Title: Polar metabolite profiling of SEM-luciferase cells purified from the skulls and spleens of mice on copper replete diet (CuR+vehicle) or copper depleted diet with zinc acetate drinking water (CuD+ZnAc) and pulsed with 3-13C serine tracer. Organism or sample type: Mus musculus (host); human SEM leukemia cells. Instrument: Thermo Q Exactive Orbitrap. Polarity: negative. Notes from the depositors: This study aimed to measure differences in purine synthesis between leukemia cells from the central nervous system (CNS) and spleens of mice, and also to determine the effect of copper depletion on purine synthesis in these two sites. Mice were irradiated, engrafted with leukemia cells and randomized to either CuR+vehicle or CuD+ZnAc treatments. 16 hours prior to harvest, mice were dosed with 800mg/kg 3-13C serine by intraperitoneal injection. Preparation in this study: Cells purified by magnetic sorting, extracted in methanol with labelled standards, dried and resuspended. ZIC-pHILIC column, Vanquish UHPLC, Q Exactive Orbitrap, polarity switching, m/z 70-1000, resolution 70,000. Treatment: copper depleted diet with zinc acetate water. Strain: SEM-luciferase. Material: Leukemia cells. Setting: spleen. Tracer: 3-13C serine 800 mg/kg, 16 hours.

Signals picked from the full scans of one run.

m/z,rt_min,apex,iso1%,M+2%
265.029,1.97,4.4e6,-,-
408.982,1.99,3.6e6,-,-
171.139,2.03,3.5e6,-,-
242.177,2.08,1.5e7,14,-
157.124,2.08,9.3e6,12,-
94.981,2.10,1.6e7,-,-
143.108,2.10,4.9e6,11,-
129.092,2.14,3.8e6,9,-
257.982,2.20,9.3e6,-,-
115.077,2.20,6.4e6,7,-
274.003,2.20,4.5e6,-,-
136.994,2.24,3.5e6,-,-
155.986,2.28,3.7e7,6,34
161.036,2.28,1.2e7,8,-
199.976,2.28,9.9e6,8,34
141.983,2.28,6.6e6,9,36
115.077,2.28,4.3e6,-,-
126.996,2.28,3.5e6,8,37
135.057,2.29,1.8e7,9,2
106.041,2.31,6.7e6,-,-
107.037,2.31,5.8e6,-,-
132.057,2.31,4.4e6,-,-
120.999,2.39,7.5e6,-,-
646.989,2.43,1.9e7,31,17
381.982,2.43,3.7e6,18,8
138.020,2.47,5.3e6,-,-
223.986,2.49,6.2e6,-,-
122.007,2.49,5.1e6,-,-
261.937,2.49,4.2e6,8,-
126.012,2.49,3.7e6,10,35
170.002,2.51,3.5e7,8,35
136.994,2.51,7.0e6,-,-
446.972,2.54,7.5e7,18,7
222.982,2.54,7.3e7,-,-
224.978,2.54,3.4e6,-,-
180.988,2.58,1.1e7,13,-
147.020,2.60,9.5e6,-,-
165.993,2.60,3.4e6,-,-
138.986,2.62,1.1e7,-,-
366.971,2.62,6.8e6,-,-
121.030,2.64,7.3e6,8,-
220.019,2.68,5.6e6,-,-
94.981,2.70,1.4e7,-,-
459.914,2.70,7.2e6,-,-
161.990,2.70,7.1e6,-,-
123.009,2.72,1.4e7,-,-
178.992,2.74,2.4e8,8,-
148.994,2.74,7.5e7,8,5
193.008,2.74,6.6e7,8,5
164.989,2.74,4.2e7,-,-
150.002,2.74,1.3e7,-,-
136.994,2.74,7.4e6,-,-
122.007,2.74,6.2e6,-,-
107.992,2.76,1.8e7,-,-
136.004,2.76,1.6e7,-,-
153.993,2.76,4.0e6,-,-
138.986,2.77,4.8e7,6,-
120.999,2.77,9.6e6,-,-
458.910,2.79,4.3e7,-,-
460.905,2.79,7.7e6,21,-
152.972,2.79,6.4e6,-,-
426.938,2.83,4.9e8,16,13
292.965,2.83,3.7e7,12,-
107.992,2.83,2.5e7,-,-
338.958,2.83,2.4e7,12,14
365.976,2.83,2.4e7,13,8
114.968,2.83,1.8e7,-,-
170.958,2.83,1.7e7,-,-
200.956,2.83,6.9e6,-,-
151.964,2.83,3.4e6,-,-
154.963,2.85,1.1e8,6,10
126.968,2.85,4.1e7,8,11
142.963,2.85,4.0e7,6,11
136.004,2.85,2.4e7,8,4
212.965,2.85,4.9e6,20,-
167.989,2.85,3.6e6,-,-
854.888,2.85,3.3e6,-,-
184.961,2.87,1.6e8,-,-
228.951,2.87,7.1e7,6,9
186.957,2.87,1.4e7,-,-
274.985,2.87,1.0e7,-,-
378.989,2.87,8.4e6,-,-
153.993,2.87,7.8e6,-,-
141.956,2.87,4.1e6,-,-
382.949,2.89,1.8e7,16,14
82.996,2.89,1.4e7,-,-
294.961,2.89,4.6e6,15,-
108.976,2.89,4.5e6,-,-
261.959,2.89,4.3e6,-,-
92.014,2.89,3.3e6,-,-
169.992,2.91,1.0e8,-,-
123.009,2.91,2.7e7,8,6
289.954,2.91,1.3e7,-,-
153.007,2.91,8.8e6,-,-
291.957,2.91,7.8e6,-,-
130.931,2.91,6.5e6,-,-
618.957,2.91,3.8e6,-,-
107.992,2.93,3.0e7,7,6
124.994,2.93,1.9e7,7,-
229.959,2.93,1.4e7,-,-
185.965,2.93,1.1e7,-,-
113.960,2.93,5.1e6,-,-
95.014,2.93,3.8e6,-,-
138.968,2.93,3.7e6,-,-
168.984,2.95,3.5e7,7,-
410.961,2.95,2.1e7,14,-
82.996,2.95,1.4e7,-,-
381.971,2.95,1.1e7,19,-
319.970,2.95,1.1e7,16,11
155.976,2.95,8.4e6,-,-
135.987,2.95,8.2e6,17,-
164.018,2.95,7.5e6,-,-
106.996,2.95,6.8e6,-,-
112.987,2.97,1.1e7,-,-
416.948,2.97,7.4e6,-,-
824.912,2.97,4.3e6,-,-
822.915,2.99,1.3e7,-,-
123.999,2.99,5.1e6,-,-
123.995,3.00,5.3e6,-,-
153.993,3.02,1.1e7,-,-
110.991,3.04,1.8e8,7,-
138.992,3.04,3.6e6,-,-
92.998,3.06,3.3e6,-,-
124.987,3.08,4.5e6,-,-
258.094,3.10,5.5e6,-,-
126.986,3.12,4.1e6,-,-
153.989,3.12,4.0e6,-,-
152.989,3.14,1.9e8,-,-
135.987,3.14,9.7e6,-,-
305.971,3.14,8.1e6,-,-
123.986,3.14,4.6e6,-,-
140.982,3.16,2.3e7,-,-
154.985,3.16,8.5e6,-,-
397.977,3.18,4.3e6,-,-
212.018,3.18,3.8e6,-,-
394.924,3.18,3.6e6,-,-
812.924,3.20,1.1e7,35,30
257.870,3.20,6.1e6,-,-
258.008,3.20,4.4e6,-,-
823.917,3.21,4.9e6,-,-
520.965,3.21,4.6e6,-,-
262.984,3.21,3.8e6,-,-
231.990,3.23,4.0e7,-,-
257.996,3.23,2.8e7,-,-
230.982,3.23,1.6e7,-,-
171.988,3.23,1.3e7,-,-
153.992,3.23,1.1e7,-,-
257.960,3.23,6.9e6,-,-
207.983,3.23,5.2e6,-,-
218.990,3.23,4.7e6,-,-
243.985,3.23,3.7e6,-,-
196.979,3.25,6.8e7,6,-
140.982,3.25,2.7e7,-,-
124.994,3.25,1.6e7,-,-
202.987,3.25,5.1e6,-,-
122.991,3.27,7.7e7,-,-
244.974,3.27,1.7e7,-,-
261.974,3.27,8.5e6,-,-
192.979,3.27,3.3e6,-,-
123.999,3.29,1.1e7,-,-
162.002,3.29,9.7e6,-,-
129.020,3.29,9.7e6,-,-
228.979,3.29,7.4e6,-,-
151.981,3.31,1.0e7,-,-
232.974,3.33,5.7e7,-,-
226.010,3.33,4.4e6,-,-
257.982,3.35,4.1e9,-,-
259.978,3.35,3.6e8,-,-
350.976,3.35,3.1e8,-,-
169.992,3.35,2.5e8,8,-
197.987,3.35,2.3e8,-,-
260.988,3.35,4.4e7,-,-
233.982,3.35,3.8e7,-,-
139.990,3.35,3.7e7,-,-
306.968,3.35,6.0e6,-,-
138.980,3.35,4.0e6,-,-
156.002,3.35,3.5e6,-,-
229.987,3.37,2.3e8,-,-
242.982,3.37,2.6e7,-,-
217.987,3.39,2.5e7,-,-
231.983,3.39,2.2e7,-,-
174.002,3.39,5.3e6,-,-
205.974,3.39,4.8e6,-,-
94.996,3.39,3.8e6,-,-
185.969,3.41,8.4e6,-,-
154.997,3.41,4.5e6,-,-
179.996,3.41,3.3e6,-,-
304.979,3.43,1.1e7,-,-
277.976,3.43,1.1e7,-,-
352.972,3.44,2.9e7,-,-
245.982,3.44,2.6e7,14,-
274.980,3.44,1.3e7,-,-
138.020,3.48,3.4e7,-,-
243.985,3.48,3.7e6,-,-
109.983,3.48,3.5e6,-,-
197.481,3.50,9.1e6,-,-
257.956,3.52,4.4e6,-,-
229.016,3.52,3.5e6,-,-
230.990,3.54,2.9e7,-,-
199.010,3.54,2.4e7,17,-
228.997,3.54,7.7e6,-,-
259.985,3.56,4.4e8,-,-
260.981,3.56,4.9e7,-,-
257.968,3.56,3.3e7,-,-
175.010,3.56,8.2e6,-,-
232.993,3.56,5.5e6,-,-
206.990,3.56,5.4e6,-,-
235.978,3.56,4.6e6,-,-
138.986,3.58,5.8e8,7,-
301.012,3.58,1.0e7,-,-
154.985,3.58,9.9e6,-,-
153.993,3.60,8.9e6,-,-
395.181,3.60,3.7e6,-,-
154.996,3.62,5.6e6,-,-
261.990,3.62,4.4e6,-,-
351.980,3.64,4.4e7,-,-
227.005,3.64,2.7e7,-,-
241.975,3.64,3.7e6,-,-
258.985,3.66,5.5e8,-,-
275.980,3.66,9.4e7,-,-
273.977,3.66,8.0e7,-,-
303.975,3.66,7.0e7,-,-
261.982,3.66,3.5e7,-,-
198.990,3.66,2.1e7,-,-
257.964,3.66,1.2e7,-,-
257.871,3.66,6.8e6,-,-
226.009,3.66,4.9e6,-,-
394.756,3.66,3.8e6,-,-
171.015,3.67,8.1e6,-,-
197.983,3.67,4.2e6,-,-
234.985,3.69,6.5e6,-,-
225.997,3.69,5.7e6,-,-
200.018,3.71,3.4e7,-,-
139.986,3.71,5.6e6,-,-
205.987,3.75,4.4e7,-,-
87.885,3.75,2.4e7,-,-
234.970,3.75,5.8e6,-,-
212.018,3.75,4.5e6,-,-
178.988,3.75,3.7e6,-,-
91.717,3.75,3.5e6,-,-
106.996,3.77,1.3e7,-,-
277.996,3.77,9.6e6,-,-
258.096,3.77,5.3e6,-,-
256.974,3.77,5.1e6,-,-
184.023,3.77,3.7e6,-,-
197.983,3.79,4.2e6,-,-
353.975,3.81,6.4e6,-,-
258.004,3.81,5.8e6,-,-
198.002,3.81,4.8e6,-,-
201.002,3.83,1.0e7,-,-
173.007,3.83,3.7e6,-,-
201.992,3.87,1.0e7,-,-
212.984,3.87,7.1e6,-,-
110.991,3.88,1.4e8,-,-
257.993,3.88,1.9e7,-,-
216.979,3.88,1.7e7,-,-
204.979,3.88,1.3e7,-,-
258.000,3.88,1.2e7,-,-
189.992,3.88,7.1e6,-,-
203.995,3.90,1.1e7,-,-
257.960,3.90,5.7e6,-,-
398.968,3.92,6.7e6,-,-
87.885,3.94,2.6e7,-,-
188.984,3.96,5.1e6,-,-
394.924,3.96,4.3e6,-,-
394.993,3.98,2.1e7,-,-
201.021,3.98,6.9e6,-,-
214.987,3.98,6.8e6,-,-
394.752,3.98,4.4e6,-,-
213.992,4.00,1.9e7,-,-
308.991,4.00,1.2e7,-,-
258.092,4.00,6.5e6,-,-
395.174,4.00,4.9e6,-,-
94.996,4.00,4.0e6,-,-
98.991,4.00,3.5e6,-,-
153.992,4.02,9.3e6,-,-
262.989,4.04,4.7e6,-,-
618.957,4.04,4.0e6,-,-
110.991,4.06,1.3e8,-,-
398.957,4.06,7.4e6,-,-
258.004,4.06,5.6e6,-,-
233.977,4.06,4.0e6,-,-
246.985,4.06,3.9e6,-,-
257.873,4.08,5.5e6,-,-
189.979,4.08,3.3e6,-,-
155.993,4.10,2.6e7,-,-
394.988,4.10,1.4e7,-,-
197.977,4.13,7.7e6,-,-
226.010,4.13,4.8e6,-,-
394.932,4.15,8.6e6,-,-
261.996,4.17,6.8e6,-,-
177.979,4.17,5.3e6,-,-
395.181,4.19,4.6e6,-,-
87.885,4.21,3.0e7,-,-
261.975,4.21,7.9e6,-,-
197.982,4.21,3.6e6,-,-
172.023,4.23,1.6e7,-,-
153.993,4.23,7.7e6,-,-
790.972,4.23,6.6e6,-,-
120.999,4.23,3.8e6,-,-
308.982,4.25,6.8e7,-,-
215.995,4.25,8.5e6,-,-
87.885,4.29,3.1e7,-,-
199.983,4.29,1.2e7,-,-
110.991,4.31,1.3e8,-,-
151.981,4.31,9.5e6,-,-
791.002,4.31,7.1e6,-,-
154.997,4.31,5.7e6,-,-
236.969,4.31,4.8e6,-,-
791.018,4.33,7.7e6,-,-
208.974,4.33,6.2e6,-,-
258.092,4.35,4.8e6,-,-
395.174,4.35,4.3e6,-,-
397.965,4.36,4.6e7,-,-
394.757,4.38,4.5e6,-,-
153.997,4.40,5.4e8,7,-
792.941,4.40,2.1e8,-,-
169.992,4.40,2.1e8,-,-
278.984,4.40,6.5e6,-,-
88.105,4.40,4.2e6,-,-
168.046,4.40,4.0e6,-,-
138.981,4.40,3.9e6,-,-
794.940,4.42,2.2e7,38,-
321.986,4.42,7.2e6,-,-
87.883,4.44,2.3e7,-,-
394.945,4.46,2.2e7,-,-
260.969,4.46,7.4e6,-,-
257.960,4.48,5.4e6,-,-
394.966,4.50,3.5e9,16,8
790.943,4.50,9.7e8,35,-
306.986,4.50,7.5e8,13,-
793.943,4.50,6.3e7,-,-
276.988,4.50,5.3e7,-,-
260.993,4.50,3.9e7,-,-
87.885,4.50,3.5e7,-,-
87.997,4.50,1.1e7,-,-
153.992,4.50,8.3e6,-,-
153.993,4.50,6.6e6,-,-
98.743,4.50,6.5e6,-,-
87.995,4.50,6.1e6,-,-
309.985,4.52,1.2e7,-,-
111.995,4.52,9.1e6,-,-
275.973,4.56,8.5e6,-,-
91.717,4.56,3.7e6,-,-
228.013,4.59,3.1e7,13,-
134.007,4.59,5.5e6,-,-
138.992,4.59,4.1e6,-,-
98.991,4.59,3.7e6,-,-
94.996,4.59,3.3e6,-,-
232.986,4.59,3.3e6,-,-
272.003,4.61,1.3e7,17,-
148.994,4.61,6.8e6,-,-
184.961,4.61,6.5e6,-,-
269.040,4.63,9.6e6,-,-
352.982,4.63,5.9e6,-,-
257.869,4.63,5.4e6,-,-
181.992,4.63,5.1e6,-,-
812.925,4.65,1.3e7,-,-
89.025,4.65,5.9e6,-,-
311.169,4.67,5.4e6,35,-
137.105,4.71,6.8e6,-,-
178.992,4.73,1.7e7,-,-
813.927,4.73,4.4e6,-,-
325.185,4.79,6.9e6,-,-
339.201,4.79,3.8e6,-,-
426.938,5.05,2.1e7,-,-
128.036,5.21,4.0e6,-,-
89.025,5.23,6.1e6,-,-
362.994,5.27,2.3e7,-,-
275.014,5.27,1.9e7,-,-
177.041,5.27,1.4e7,8,-
139.990,5.27,1.0e7,10,-
416.948,5.27,1.0e7,-,-
141.020,5.27,4.7e6,-,-
395.001,5.27,4.3e6,-,-
197.481,5.27,3.3e6,-,-
758.971,5.29,1.2e7,37,-
99.009,5.29,4.0e6,-,-
139.990,5.42,4.8e6,-,-
111.009,5.44,1.2e7,-,-
85.030,5.44,4.8e6,-,-
169.992,5.50,2.8e7,-,-
112.988,5.50,1.3e7,7,-
99.009,5.50,1.3e7,-,-
129.020,5.52,4.0e7,6,-
173.009,5.52,3.2e7,-,-
142.999,5.52,2.6e7,-,-
233.031,5.52,1.8e7,10,-
147.030,5.52,1.1e7,-,-
190.036,5.52,8.6e6,8,-
145.015,5.52,7.1e6,-,-
87.885,5.52,5.5e6,-,-
347.027,5.52,3.8e6,32,-
102.020,5.52,3.3e6,-,-
85.030,5.58,4.3e6,-,-
155.001,5.59,5.3e6,-,-
391.034,5.63,9.1e6,-,-
363.998,5.69,3.2e6,-,-
409.044,5.73,3.4e6,-,-
427.941,5.75,3.6e6,-,-
